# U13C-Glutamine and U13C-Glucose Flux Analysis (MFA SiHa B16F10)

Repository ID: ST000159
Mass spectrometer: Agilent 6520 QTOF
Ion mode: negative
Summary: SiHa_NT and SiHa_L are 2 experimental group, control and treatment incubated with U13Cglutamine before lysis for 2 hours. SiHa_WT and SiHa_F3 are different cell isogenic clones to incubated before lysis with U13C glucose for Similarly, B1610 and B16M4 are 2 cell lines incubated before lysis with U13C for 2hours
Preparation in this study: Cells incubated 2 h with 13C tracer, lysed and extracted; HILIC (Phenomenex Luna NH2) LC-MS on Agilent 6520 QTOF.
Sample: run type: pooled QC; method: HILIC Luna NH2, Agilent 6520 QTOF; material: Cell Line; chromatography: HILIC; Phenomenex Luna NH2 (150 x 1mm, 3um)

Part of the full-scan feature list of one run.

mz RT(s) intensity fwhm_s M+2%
285.049 1229 2.2e3 40 -
382.552 1229 1.5e3 31 -
275.110 1229 1.2e3 7 -
150.948 1231 1.7e3 12 -
410.565 1232 3.8e3 23 -
550.768 1232 1.6e3 9 -
311.094 1232 1.4e3 58 -
693.729 1232 1.3e3 28 -
399.866 1233 2.1e3 32 -
408.825 1233 2.1e3 35 -
312.842 1233 1.7e3 24 -
431.835 1233 1.7e3 69 -
176.984 1233 1.4e3 10 -
390.827 1233 1.3e3 15 -
390.967 1233 1.2e3 27 -
432.265 1233 1.2e3 110 -
596.809 1234 1.3e3 7 -
193.055 1235 1.5e3 23 -
288.916 1235 1.3e3 10 -
373.865 1235 1.2e3 28 -
311.088 1236 1.3e3 7 -
411.067 1236 1.2e3 21 -
368.806 1237 1.9e3 30 -
491.798 1237 1.3e3 9 -
330.852 1238 3.2e3 12 -
195.035 1238 2.5e3 78 -
254.906 1238 2.4e3 57 -
330.996 1238 1.8e3 83 -
332.871 1238 1.6e3 28 -
295.892 1238 1.4e3 82 -
452.824 1238 1.4e3 43 -
270.932 1239 3.7e3 15 -
330.900 1239 3.3e3 39 -
432.832 1239 2.0e3 44 -
514.948 1239 1.5e3 82 -
502.837 1239 1.2e3 24 -
285.097 1240 1.8e3 22 -
211.916 1240 1.8e3 20 -
275.108 1241 1.5e3 62 -
535.086 1241 1.4e3 32 -
233.063 1242 1.5e3 9 -
492.795 1242 1.5e3 32 -
348.859 1243 2.6e3 21 -
537.807 1243 1.7e3 41 -
196.908 1244 3.2e3 155 -
595.791 1244 1.4e3 28 -
551.811 1244 1.2e3 18 -
272.933 1245 1.2e3 6 -
520.933 1247 1.2e3 7 -
314.878 1248 1.9e3 14 -
191.020 1248 1.6e3 58 -
682.789 1248 1.4e3 20 -
557.888 1249 1.5e3 20 -
550.767 1249 1.5e3 33 -
356.848 1249 1.2e3 53 -
612.784 1250 1.6e3 62 -
503.957 1251 2.7e3 11 -
541.930 1251 2.5e3 17 -
423.994 1252 1.4e3 17 -
580.817 1253 2.8e3 30 -
503.961 1253 2.4e3 19 -
314.883 1253 1.7e3 15 -
457.833 1254 3.9e3 62 -
276.880 1254 1.9e3 68 -
265.006 1254 1.4e3 46 -
348.856 1255 2.7e3 108 -
295.892 1255 1.4e3 12 -
311.094 1255 1.3e3 32 -
168.966 1255 1.3e3 28 -
193.056 1256 1.5e3 9 -
554.817 1257 1.5e3 62 -
431.834 1258 1.8e3 43 -
478.835 1258 1.7e3 22 -
208.935 1258 1.6e3 21 -
320.891 1258 1.3e3 18 -
492.802 1258 1.2e3 15 -
317.894 1259 2.1e3 34 -
340.900 1260 1.8e3 7 -
208.074 1260 1.3e3 8 -
249.018 1260 1.2e3 9 -
434.972 1261 2.0e3 263 -
276.884 1261 1.7e3 6 -
195.036 1261 1.7e3 15 -
408.830 1261 1.6e3 4 -
368.807 1261 1.5e3 80 -
521.848 1261 1.4e3 24 -
537.810 1261 1.3e3 15 -
597.823 1262 1.3e3 16 -
406.006 1263 2.2e3 23 -
523.931 1263 2.1e3 24 -
544.853 1263 2.1e3 17 -
521.921 1264 3.2e3 10 -
254.908 1264 2.1e3 9 -
528.947 1264 1.8e3 14 -
595.803 1264 1.5e3 19 -
445.965 1264 1.5e3 12 -
485.978 1265 4.2e3 26 -
558.875 1265 4.1e3 20 -
526.932 1265 3.2e3 22 -
330.900 1265 3.1e3 45 -
